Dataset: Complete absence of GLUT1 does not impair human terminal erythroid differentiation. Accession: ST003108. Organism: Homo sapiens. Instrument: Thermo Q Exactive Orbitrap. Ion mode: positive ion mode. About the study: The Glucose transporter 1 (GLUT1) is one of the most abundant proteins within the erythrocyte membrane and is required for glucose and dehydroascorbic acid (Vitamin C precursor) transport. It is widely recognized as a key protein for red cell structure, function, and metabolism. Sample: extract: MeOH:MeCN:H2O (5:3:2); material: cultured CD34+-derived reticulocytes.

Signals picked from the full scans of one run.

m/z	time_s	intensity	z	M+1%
283.1521	107	2.0e4	-	-
169.9774	107	1.9e4	-	-
155.9934	107	1.9e4	-	-
102.0344	108	1.6e5	-	-
155.0703	108	1.3e5	-	-
584.2634	108	7.4e4	-	-
141.0910	108	5.9e4	-	-
101.5093	108	5.4e4	-	-
109.0653	108	5.3e4	-	-
151.0755	108	4.3e4	-	-
95.0445	108	3.4e4	-	-
152.9949	108	3.0e4	-	-
94.5462	108	2.7e4	-	-
173.1173	108	2.2e4	-	-
163.0754	108	2.2e4	-	-
127.0756	108	2.2e5	-	-
123.0443	108	1.3e5	-	-
123.0807	108	9.1e4	-	-
181.1222	108	4.5e4	-	-
475.1772	108	3.7e4	-	-
93.0705	108	2.7e4	-	-
223.1804	108	2.6e4	-	-
167.9985	108	2.0e4	-	-
182.0812	109	2.9e5	-	-
112.9672	109	1.2e5	-	-
391.1497	109	1.1e5	-	-
171.1017	109	1.0e5	-	-
140.0818	109	8.7e4	-	-
211.0939	109	6.1e4	-	-
123.0407	109	5.8e4	-	-
153.9933	109	5.8e4	-	-
117.0913	109	5.1e4	-	-
138.9953	109	4.2e4	-	-
165.9830	109	4.2e4	-	-
281.1359	109	2.8e4	-	-
119.0140	109	2.7e4	-	-
122.0604	109	2.7e4	-	-
295.1516	109	2.7e4	-	-
137.9642	109	2.6e4	-	-
177.0910	109	2.1e4	-	-
81.0707	109	2.3e5	-	-
198.1488	109	2.0e5	-	-
116.9723	109	1.4e5	-	-
95.0862	109	1.4e5	-	-
120.0114	109	1.3e5	-	-
301.1181	109	1.3e5	-	-
238.1412	109	1.2e5	-	-
140.0682	109	1.2e5	-	-
184.0580	109	1.0e5	-	-
496.3394	109	8.4e4	1	29
271.1515	109	7.8e4	-	-
253.1408	109	7.5e4	-	-
135.1169	109	7.2e4	-	-
441.2457	109	6.2e4	-	-
261.0878	109	4.7e4	-	-
108.0233	109	4.4e4	-	-
255.1569	109	4.1e4	-	-
195.1019	109	3.8e4	-	-
173.0783	109	3.0e4	-	-
91.0578	109	3.0e4	-	-
213.1120	109	2.9e4	-	-
140.9617	109	2.8e4	-	-
241.1433	109	2.7e4	-	-
215.1642	109	2.3e4	-	-
148.0393	109	2.1e4	-	-
157.9885	109	2.1e4	-	-
142.9868	109	1.9e4	-	-
98.0142	110	1.2e5	-	-
133.9303	110	1.1e5	-	-
110.5222	110	1.0e5	-	-
222.0760	110	1.0e5	-	-
269.1357	110	9.5e4	-	-
309.1669	110	7.7e4	-	-
456.1254	110	7.2e4	-	-
216.1594	110	5.4e4	-	-
153.0546	110	5.2e4	-	-
333.1442	110	4.7e4	-	-
223.1329	110	3.0e4	-	-
233.1535	110	2.5e4	-	-
119.9574	110	2.4e4	-	-
92.0067	110	2.2e4	-	-
94.5474	110	1.8e4	-	-
394.2349	110	2.0e5	-	-
225.0428	110	1.2e5	-	-
111.5194	110	9.4e4	-	-
140.9512	110	7.3e4	-	-
202.2164	110	7.1e4	-	-
339.1412	110	5.3e4	-	-
291.1951	110	5.0e4	-	-
166.0499	110	4.9e4	-	-
90.0091	110	3.9e4	-	-
125.9644	110	3.5e4	-	-
135.9256	110	3.2e4	-	-
248.0587	110	3.0e4	-	-
118.9677	110	2.8e4	-	-
334.1856	110	2.4e4	-	-
187.0966	110	2.2e4	-	-
332.2427	110	2.0e4	-	-
132.0352	110	1.8e4	-	-
97.9693	110	1.8e4	-	-
151.9407	110	1.6e4	-	-
184.9855	110	3.0e5	-	-
174.0401	110	2.5e5	-	-
174.9568	110	2.2e5	-	-
73.0477	110	2.0e5	-	-
192.0505	110	2.0e5	-	-
109.5220	110	1.9e5	-	-
396.2505	110	1.5e5	-	-
182.9851	110	1.5e5	-	-
125.0963	110	1.4e5	-	-
172.9564	110	1.4e5	-	-
199.1692	110	1.4e5	-	-
89.0090	110	1.2e5	-	-
133.0136	110	1.2e5	-	-
168.0550	110	1.1e5	-	-
193.0833	110	1.0e5	-	-
153.0910	110	9.9e4	-	-
75.0269	110	8.6e4	-	-
345.2269	110	8.3e4	-	-
251.1640	110	8.2e4	-	-
267.1571	110	7.9e4	-	-
176.9526	110	7.8e4	-	-
140.9957	110	6.9e4	-	-
143.9809	110	6.8e4	-	-
165.0912	110	6.1e4	-	-
178.9906	110	5.2e4	-	-
227.1641	110	5.2e4	-	-
138.9801	110	5.1e4	-	-
239.1632	110	5.0e4	-	-
88.5098	110	4.9e4	-	-
145.9544	110	4.4e4	-	-
112.5184	110	4.4e4	-	-
178.9493	110	4.0e4	-	-
544.3381	110	3.5e4	-	-
215.9835	110	3.4e4	-	-
125.9725	110	3.3e4	-	-
181.9882	110	3.2e4	-	-
382.2714	110	2.8e4	-	-
142.9836	110	2.8e4	-	-
265.1412	110	2.7e4	-	-
194.1178	110	2.7e4	-	-
137.9228	110	2.3e4	-	-
249.1094	110	2.0e4	-	-
136.0216	110	1.8e4	-	-
128.1071	110	1.7e4	-	-
240.0864	111	2.3e5	-	-
113.0171	111	1.8e5	-	-
158.9861	111	1.6e5	-	-
169.1223	111	1.5e5	-	-
242.1021	111	1.3e5	-	-
143.9590	111	1.2e5	-	-
186.9809	111	1.1e5	-	-
98.9619	111	9.6e4	-	-
208.1307	111	7.0e4	-	-
182.9618	111	6.8e4	-	-
91.0093	111	6.1e4	-	-
193.1224	111	4.9e4	-	-
92.5041	111	4.9e4	-	-
195.9934	111	4.0e4	-	-
100.9573	111	3.5e4	-	-
461.1255	111	3.4e4	-	-
207.1379	111	3.3e4	-	-
355.1358	111	3.2e4	-	-
262.0684	111	3.0e4	-	-
135.9275	111	2.6e4	-	-
91.0066	111	2.5e4	-	-
161.9695	111	2.4e4	-	-
140.9755	111	2.1e4	-	-
217.9792	111	1.9e4	-	-
111.5223	111	3.0e5	-	-
117.9599	111	2.4e5	-	-
331.2088	111	2.3e5	-	-
195.0989	111	1.5e5	-	-
528.2367	111	1.4e5	-	-
315.2640	111	1.2e5	-	-
380.2558	111	1.1e5	-	-
184.0968	111	1.0e5	-	-
78.9998	111	7.8e4	-	-
181.0144	111	7.4e4	-	-
69.9946	111	7.0e4	-	-
217.1072	111	6.9e4	-	-
197.1174	111	5.8e4	-	-
139.0754	111	4.9e4	-	-
586.3161	111	3.5e4	-	-
183.0099	111	3.3e4	-	-
92.0069	111	3.2e4	-	-
307.1515	111	3.1e4	-	-
79.9975	111	2.8e4	-	-
160.9836	111	2.7e4	-	-
142.9911	111	2.5e4	-	-
119.0858	111	2.4e4	-	-
92.0375	111	2.1e4	-	-
185.1146	112	3.1e5	-	-
146.0600	112	2.9e5	-	-
195.1379	112	1.9e5	-	-
145.1223	112	1.8e5	-	-
118.0654	112	1.8e5	-	-
522.3552	112	1.6e5	1	30
166.0863	112	1.5e5	-	-
107.0707	112	1.3e5	-	-
